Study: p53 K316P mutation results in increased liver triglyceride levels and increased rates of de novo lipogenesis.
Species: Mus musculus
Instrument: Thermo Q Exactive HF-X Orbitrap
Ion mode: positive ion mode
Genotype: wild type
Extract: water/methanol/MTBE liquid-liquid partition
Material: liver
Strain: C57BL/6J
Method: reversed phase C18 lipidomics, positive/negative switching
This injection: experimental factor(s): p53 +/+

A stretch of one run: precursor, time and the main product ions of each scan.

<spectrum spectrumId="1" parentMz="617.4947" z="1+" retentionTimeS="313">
<mz_array>60.9741 214.8290 214.8545 302.1653 318.2422 320.2576 321.2599 336.2506 338.2692</mz_array>
<intensity_array>7 29 5 6 5 10 15 100 9</intensity_array>
</spectrum>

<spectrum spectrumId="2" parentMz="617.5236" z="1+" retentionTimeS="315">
<mz_array>60.9753 214.8573 320.2586 321.2615 336.2510 338.2702 617.5222</mz_array>
<intensity_array>1 3 2 2 12 1 100</intensity_array>
</spectrum>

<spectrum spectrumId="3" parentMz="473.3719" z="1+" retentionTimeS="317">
<mz_array>59.0613 60.9844 60.9875 84.1141 191.1154 210.1102 214.7928 214.8178 302.1651 473.3734</mz_array>
<intensity_array>2 3 2 1 21 21 12 3 3 100</intensity_array>
</spectrum>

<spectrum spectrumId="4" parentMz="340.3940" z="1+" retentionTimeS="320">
<mz_array>57.8912 59.9660 60.9254 71.0862 203.7937 340.3942</mz_array>
<intensity_array>1 1 1 1 1 100</intensity_array>
</spectrum>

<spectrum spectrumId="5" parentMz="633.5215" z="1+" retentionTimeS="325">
<mz_array>60.9830 128.9804 194.1144 206.1146 214.7834 214.8096 220.1309 318.2373 320.2574 328.6751 336.2500 352.2445 358.3845 389.7913 633.5154</mz_array>
<intensity_array>4 2 8 3 11 12 15 5 5 3 9 3 2 3 100</intensity_array>
</spectrum>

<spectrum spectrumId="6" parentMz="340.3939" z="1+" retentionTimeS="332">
<mz_array>60.0813 60.9844 302.1584 340.3940</mz_array>
<intensity_array>1 1 1 100</intensity_array>
</spectrum>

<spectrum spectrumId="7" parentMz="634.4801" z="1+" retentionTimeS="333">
<mz_array>83.0983 89.0602 98.0330 218.1154 220.1313 221.1349 232.2352 336.2491 401.4620</mz_array>
<intensity_array>28 61 29 100 39 47 29 35 34</intensity_array>
</spectrum>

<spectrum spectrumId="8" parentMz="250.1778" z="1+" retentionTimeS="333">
<mz_array>91.0547 105.0337 218.1121 227.0211 250.1773</mz_array>
<intensity_array>29 2 3 2 100</intensity_array>
</spectrum>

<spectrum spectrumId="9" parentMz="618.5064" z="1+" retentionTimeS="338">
<mz_array>60.9768 214.8469 320.2566 321.2363 336.2508 337.2545 618.5103</mz_array>
<intensity_array>1 4 27 1 2 1 100</intensity_array>
</spectrum>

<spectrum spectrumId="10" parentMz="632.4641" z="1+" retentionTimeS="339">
<mz_array>57.9648 60.9862 80.8885 89.0600 95.9065 139.0629 214.8118 236.1248 245.9666 316.3939 320.2554</mz_array>
<intensity_array>12 23 11 15 10 10 100 16 11 10 20</intensity_array>
</spectrum>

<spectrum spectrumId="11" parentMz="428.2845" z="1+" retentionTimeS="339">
<mz_array>85.0289 215.7938 244.1393 278.8426 314.2773 318.0363 325.3300 372.2207 373.6863 428.2850</mz_array>
<intensity_array>2 3 1 1 1 1 2 1 1 100</intensity_array>
</spectrum>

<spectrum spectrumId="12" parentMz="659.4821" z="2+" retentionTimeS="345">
<mz_array>115.5226 117.0913 133.0863 155.2743 177.1131 235.3634 302.1582 304.3142 703.9927</mz_array>
<intensity_array>11 15 100 13 39 11 16 11 14</intensity_array>
</spectrum>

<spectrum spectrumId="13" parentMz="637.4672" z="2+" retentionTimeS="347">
<mz_array>89.0602 102.0680 117.0911 130.2682 133.0857 146.5938 150.9498 177.1120 203.7048 214.7727 214.7988 221.1376 233.9936 268.5881 337.0240 393.0854 469.1172 525.1806 581.2427 1039.9457</mz_array>
<intensity_array>24 3 3 2 16 2 2 9 2 7 14 3 3 2 14 15 7 42 100 3</intensity_array>
</spectrum>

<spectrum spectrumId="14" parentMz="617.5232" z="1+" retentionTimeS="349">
<mz_array>319.2237 320.2258 320.2607 321.2591 336.2509 617.5148</mz_array>
<intensity_array>2 1 5 6 8 100</intensity_array>
</spectrum>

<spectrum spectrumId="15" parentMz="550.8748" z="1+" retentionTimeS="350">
<mz_array>57.0705 60.9817 67.0550 69.0704 71.0860 81.0704 83.0863 85.1020 89.0601 95.0860 97.1013 100.1124 123.1169 133.0858 169.8136 177.1126 241.7833</mz_array>
<intensity_array>79 44 39 44 80 50 49 47 81 100 46 45 50 63 39 41 41</intensity_array>
</spectrum>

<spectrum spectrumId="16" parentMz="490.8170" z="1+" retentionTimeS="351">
<mz_array>67.0548 89.0602 133.0869 190.9494 302.1638 302.1976</mz_array>
<intensity_array>79 67 80 54 61 100</intensity_array>
</spectrum>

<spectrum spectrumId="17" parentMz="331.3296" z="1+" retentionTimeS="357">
<mz_array>290.3029</mz_array>
<intensity_array>100</intensity_array>
</spectrum>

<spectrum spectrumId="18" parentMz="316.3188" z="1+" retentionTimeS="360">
<mz_array>170.9167 216.7575 217.7629 234.2589 316.3190</mz_array>
<intensity_array>1 1 2 1 100</intensity_array>
</spectrum>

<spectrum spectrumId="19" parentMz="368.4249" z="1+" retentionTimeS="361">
<mz_array>60.0813 214.8486 368.4249</mz_array>
<intensity_array>1 2 100</intensity_array>
</spectrum>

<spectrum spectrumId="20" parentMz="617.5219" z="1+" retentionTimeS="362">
<mz_array>60.0140 60.9743 83.9544 119.9767 151.0440 214.8410 319.2239 320.2230 320.2606 321.2601 336.2509 350.9250 617.5180</mz_array>
<intensity_array>1 1 1 1 1 5 2 1 4 4 14 1 100</intensity_array>
</spectrum>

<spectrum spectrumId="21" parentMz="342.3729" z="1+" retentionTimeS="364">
<mz_array>57.0705 58.0658 60.9346 62.0608 71.0859 85.1013 95.0856 199.9740 214.9555 284.2950 301.1409 324.3251 324.3626 342.3718</mz_array>
<intensity_array>2 28 2 4 2 1 1 1 7 5 1 1 8 100</intensity_array>
</spectrum>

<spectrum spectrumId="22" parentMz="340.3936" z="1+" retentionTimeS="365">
<mz_array>57.0706 60.0814 60.9806 214.8241 214.8509 340.3939</mz_array>
<intensity_array>1 1 1 1 1 100</intensity_array>
</spectrum>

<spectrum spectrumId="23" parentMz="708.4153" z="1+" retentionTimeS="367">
<mz_array>60.0309 70.0684 73.0290 88.1126 175.9355 184.0734 215.7968 240.1268 304.9586</mz_array>
<intensity_array>3 2 3 100 2 4 14 2 2</intensity_array>
</spectrum>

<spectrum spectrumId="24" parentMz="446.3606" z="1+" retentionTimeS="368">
<mz_array>60.9221 106.9747 211.7979 214.9954 215.0215 259.7103 446.3641</mz_array>
<intensity_array>51 16 20 62 100 22 72</intensity_array>
</spectrum>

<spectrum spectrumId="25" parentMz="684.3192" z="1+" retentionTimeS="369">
<mz_array>60.9850 89.0600 133.0868 177.1110 302.2070 569.4014 643.2919</mz_array>
<intensity_array>4 5 4 2 6 3 100</intensity_array>
</spectrum>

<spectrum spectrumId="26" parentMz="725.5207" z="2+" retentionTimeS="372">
<mz_array>102.1279 108.9135 109.7136 133.0860 177.1121 209.8839 221.1387 227.4277 231.4773 302.2091 412.9338 460.1017 684.2358 701.6561</mz_array>
<intensity_array>31 13 15 100 36 17 20 14 13 31 14 15 92 19</intensity_array>
</spectrum>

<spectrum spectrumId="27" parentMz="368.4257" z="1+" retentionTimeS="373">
<mz_array>60.0814 368.4254</mz_array>
<intensity_array>1 100</intensity_array>
</spectrum>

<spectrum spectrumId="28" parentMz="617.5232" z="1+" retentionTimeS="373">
<mz_array>89.0605 319.2270 320.2575 321.2612 336.2509 338.2691 617.5225</mz_array>
<intensity_array>1 1 2 1 13 1 100</intensity_array>
</spectrum>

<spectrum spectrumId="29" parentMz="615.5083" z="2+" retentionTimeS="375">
<mz_array>57.0706 60.6507 70.2389 71.0862 85.1021 87.0449 89.0603 93.0708 95.0869 133.0863 155.0998 172.7190 177.1124 208.1307 218.3324 218.9722 318.2427 334.2356 336.2508 615.5081</mz_array>
<intensity_array>2 1 1 2 1 2 7 1 1 4 1 1 2 1 3 1 3 18 1 100</intensity_array>
</spectrum>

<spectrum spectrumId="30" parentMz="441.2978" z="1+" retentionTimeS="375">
<mz_array>88.1130 95.0856 119.0852 166.8768 210.9054 273.9598 277.9904 315.1560 354.7613 441.2960</mz_array>
<intensity_array>4 5 4 4 4 3 3 10 4 100</intensity_array>
</spectrum>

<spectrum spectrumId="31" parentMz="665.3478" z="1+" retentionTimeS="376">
<mz_array>59.0498 89.0600 133.0855 217.7511 217.7735 250.9357 268.2433 279.7636 623.6642</mz_array>
<intensity_array>66 35 47 100 30 28 30 27 33</intensity_array>
</spectrum>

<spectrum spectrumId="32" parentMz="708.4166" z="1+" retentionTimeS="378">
<mz_array>88.1126 119.9806 134.8495 217.0530 217.0781 249.2157 311.1263 422.4740 676.9990</mz_array>
<intensity_array>100 2 2 5 7 2 3 2 2</intensity_array>
</spectrum>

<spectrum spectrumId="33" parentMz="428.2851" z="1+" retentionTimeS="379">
<mz_array>52.9374 60.9809 60.9840 85.0288 141.1562 178.9240 237.7679 325.3294 348.8104 372.2223 428.2843</mz_array>
<intensity_array>1 1 1 1 1 1 1 1 1 2 100</intensity_array>
</spectrum>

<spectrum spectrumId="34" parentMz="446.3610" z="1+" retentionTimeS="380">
<mz_array>60.7271 86.1270 120.2236 124.6205 148.6374 216.6922 243.4582 288.2274 314.3922 446.3600</mz_array>
<intensity_array>27 24 22 22 26 100 21 23 23 92</intensity_array>
</spectrum>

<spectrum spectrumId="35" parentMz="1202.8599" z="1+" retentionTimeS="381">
<mz_array>100.1122 114.0902 133.0411 142.0861 156.1018 156.1377 171.1492 194.1179 199.1439 210.1484 224.1645 251.0800 270.1816 298.2122 323.2317 397.2781 398.2828 425.3123 571.1877 675.4763 696.8369 706.1514 707.1034</mz_array>
<intensity_array>79 36 29 79 83 27 46 54 100 53 97 31 36 35 66 39 34 90 34 35 32 45 32</intensity_array>
</spectrum>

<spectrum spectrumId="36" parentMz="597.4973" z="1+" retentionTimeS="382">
<mz_array>60.8860 89.0600 216.8393 316.1877 316.2228 318.2404 597.4986</mz_array>
<intensity_array>2 3 9 3 12 53 100</intensity_array>
</spectrum>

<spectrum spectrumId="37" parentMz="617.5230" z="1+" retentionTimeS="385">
<mz_array>319.2269 320.2561 336.2506 338.2660 617.5227</mz_array>
<intensity_array>1 1 12 1 100</intensity_array>
</spectrum>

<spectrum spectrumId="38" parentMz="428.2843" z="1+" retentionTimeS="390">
<mz_array>83.9593 178.9615 215.7704 215.7959 311.2953 325.3286 372.2225 428.2840</mz_array>
<intensity_array>1 1 3 1 1 2 2 100</intensity_array>
</spectrum>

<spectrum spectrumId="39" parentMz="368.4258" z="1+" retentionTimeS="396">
<mz_array>60.0813 368.4255</mz_array>
<intensity_array>1 100</intensity_array>
</spectrum>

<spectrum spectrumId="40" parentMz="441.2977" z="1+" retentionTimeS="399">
<mz_array>88.1124 119.0859 199.1463 315.1549 354.1629 441.2961</mz_array>
<intensity_array>2 3 3 8 3 100</intensity_array>
</spectrum>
